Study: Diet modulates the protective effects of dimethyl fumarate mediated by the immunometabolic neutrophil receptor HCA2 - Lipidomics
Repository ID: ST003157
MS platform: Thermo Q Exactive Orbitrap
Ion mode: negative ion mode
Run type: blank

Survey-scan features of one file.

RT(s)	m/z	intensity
1392	869.085	1.9e4
1392	1038.329	1.6e4
1394	1080.823	2.7e4
1394	1540.722	2.4e4
1394	740.376	2.4e4
1394	974.055	2.2e4
1394	970.338	2.1e4
1394	1016.822	2.0e4
1395	850.861	1.4e4
1396	742.488	2.7e4
1396	1183.960	2.3e4
1396	1462.709	2.3e4
1396	766.920	1.9e4
1396	990.783	1.8e4
1396	902.895	1.4e4
1398	1236.774	2.7e4
1398	674.886	2.7e4
1398	936.347	2.5e4
1398	895.346	1.8e4
1398	707.845	1.8e4
1399	892.810	2.7e4
1399	974.816	2.7e4
1399	922.795	2.6e4
1399	1389.206	2.5e4
1399	1437.239	2.3e4
1399	1215.801	2.2e4
1399	829.845	2.1e4
1399	1137.791	2.0e4
1399	1194.995	1.9e4
1400	1109.028	2.7e4
1400	973.321	2.4e4
1400	1285.763	2.4e4
1400	1270.772	2.3e4
1400	1323.112	2.0e4
1400	923.058	1.8e4
1400	1296.088	1.7e4
1400	801.097	1.7e4
1400	838.839	1.5e4
1402	409.311	2.3e4
1402	1094.795	2.3e4
1402	498.142	2.1e4
1402	1004.334	2.0e4
1402	1110.796	1.9e4
1403	1250.051	2.6e4
1403	1210.991	2.6e4
1403	1108.895	2.6e4
1403	1126.896	2.4e4
1403	1120.816	2.4e4
1403	1362.177	2.2e4
1403	929.338	2.0e4
1403	999.820	1.9e4
1405	1248.793	2.3e4
1405	960.801	2.3e4
1405	837.885	1.7e4
1406	937.837	2.6e4
1406	526.895	2.6e4
1407	692.875	2.8e4
1407	767.868	2.7e4
1407	1075.302	2.1e4
1407	1474.296	1.8e4
1407	903.338	1.8e4
1407	721.858	1.5e4
1409	1069.801	2.8e4
1409	1041.307	2.4e4
1409	1435.239	2.2e4
1409	876.867	2.1e4
1409	571.869	2.1e4
1409	397.227	2.0e4
1409	932.906	1.9e4
1409	1409.737	1.5e4
1410	1044.753	2.6e4
1410	1007.313	2.5e4
1410	1305.112	2.4e4
1410	1338.757	2.3e4
1410	1080.314	2.2e4
1410	1026.808	2.2e4
1410	796.931	2.2e4
1410	1012.841	2.1e4
1410	1042.801	2.1e4
1410	1101.798	2.0e4
1410	900.838	1.9e4
1410	835.350	1.8e4
1410	306.919	1.8e4
1410	1174.302	1.5e4
1412	978.333	2.7e4
1412	1283.789	2.6e4
1412	869.343	2.5e4
1412	876.825	2.5e4
1412	685.866	2.2e4
1412	952.804	2.2e4
1412	374.906	1.9e4
1412	876.351	1.8e4
1413	1361.173	2.7e4
1413	808.879	2.5e4
1413	925.818	2.1e4
1413	884.814	1.6e4
1415	1046.322	2.5e4
1416	944.852	2.1e4
1417	460.330	2.2e4
1417	696.877	2.2e4
